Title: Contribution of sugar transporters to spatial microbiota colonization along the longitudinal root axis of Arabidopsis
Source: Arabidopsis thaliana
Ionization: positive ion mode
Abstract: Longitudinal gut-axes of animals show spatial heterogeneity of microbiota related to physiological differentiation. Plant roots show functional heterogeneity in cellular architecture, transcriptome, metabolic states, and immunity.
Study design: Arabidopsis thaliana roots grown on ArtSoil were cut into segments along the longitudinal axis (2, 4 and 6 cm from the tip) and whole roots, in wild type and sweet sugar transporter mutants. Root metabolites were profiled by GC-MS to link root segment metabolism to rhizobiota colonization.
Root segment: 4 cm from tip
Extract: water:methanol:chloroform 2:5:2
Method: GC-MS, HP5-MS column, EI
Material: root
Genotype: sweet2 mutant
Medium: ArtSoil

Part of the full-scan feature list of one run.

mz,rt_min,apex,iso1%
204.1,13.04,2.3e5,21
217.1,13.04,2.3e5,22
73.1,13.04,1.8e5,10
333.2,13.04,6.1e4,32
191.1,13.04,4.7e4,19
129.0,13.04,3.7e4,-
189.1,13.04,3.4e4,-
103.0,13.04,2.1e4,12
133.0,13.04,2.0e4,-
221.1,13.08,2.4e4,25
147.1,13.26,2.7e5,17
73.1,13.26,2.5e5,10
227.1,13.26,1.6e5,26
205.1,13.26,1.3e5,20
203.1,13.26,1.3e5,-
319.2,13.26,1.2e5,30
156.1,13.26,7.5e4,-
317.2,13.26,6.6e4,31
204.1,13.26,6.2e4,-
117.0,13.26,4.0e4,-
216.1,13.26,3.0e4,-
133.0,13.26,2.9e4,-
191.1,13.26,2.3e4,20
131.0,13.26,2.3e4,-
126.0,13.26,2.2e4,-
243.1,13.26,2.0e4,-
217.1,13.26,2.4e5,-
103.1,13.26,8.5e4,12
129.1,13.26,7.3e4,-
218.1,13.26,6.9e4,-
307.1,13.26,6.9e4,30
189.1,13.26,5.1e4,-
219.1,13.26,2.8e4,19
277.1,13.26,2.1e4,-
130.0,13.26,2.5e4,-
155.1,13.27,1.6e5,-
128.0,13.27,1.0e5,-
101.0,13.27,3.8e4,-
77.0,13.27,2.4e4,-
186.1,13.27,1.6e5,14
171.0,13.27,5.8e4,18
146.1,13.27,4.5e4,-
127.0,13.27,2.4e4,-
117.0,13.43,2.0e4,15
243.1,13.51,1.0e5,23
171.1,13.51,1.0e5,19
100.0,13.51,4.5e4,-
186.1,13.51,4.2e4,20
217.1,13.52,5.1e4,-
333.1,13.52,3.1e4,37
292.1,13.52,2.7e4,-
205.1,13.52,4.6e4,20
103.0,13.52,2.2e4,-
299.0,13.53,3.6e4,25
357.1,13.53,3.4e4,29
100.0,13.56,2.7e4,-
156.1,13.56,7.0e5,16
155.1,13.56,3.0e5,-
245.1,13.56,2.3e5,23
131.0,13.56,5.5e4,-
128.1,13.56,5.4e4,-
229.1,13.56,4.0e4,-
145.1,13.56,3.7e4,-
126.1,13.56,3.2e4,-
227.1,13.56,3.1e4,-
114.1,13.56,2.7e4,-
139.1,13.56,2.5e4,-
301.1,13.56,2.3e4,28
362.2,13.56,2.1e4,32
116.0,13.56,2.1e4,-
273.1,13.56,2.0e4,29
203.1,13.56,1.0e5,-
75.0,13.56,1.0e5,9
347.2,13.56,6.2e4,30
204.1,13.56,2.7e4,-
230.1,13.56,2.4e4,-
130.0,13.56,2.0e4,-
73.1,13.57,6.8e5,9
147.1,13.57,5.0e5,16
133.0,13.57,7.1e4,-
129.0,13.57,5.8e4,-
117.0,13.57,2.0e4,-
217.1,13.58,2.1e6,25
232.1,13.58,2.2e5,26
450.2,13.58,2.0e5,40
305.1,13.58,1.3e5,27
191.1,13.58,1.2e5,18
257.1,13.58,7.8e4,25
169.0,13.58,4.2e4,17
103.0,13.58,3.5e4,12
243.1,13.58,3.2e4,-
143.0,13.58,3.1e4,-
231.1,13.58,2.3e4,-
345.1,13.58,2.1e4,33
331.1,13.58,2.1e4,36
318.1,13.58,2.0e4,-
163.0,13.58,1.9e4,14
295.1,13.69,3.8e4,26
292.1,13.75,2.1e4,32
334.2,13.85,2.0e4,32
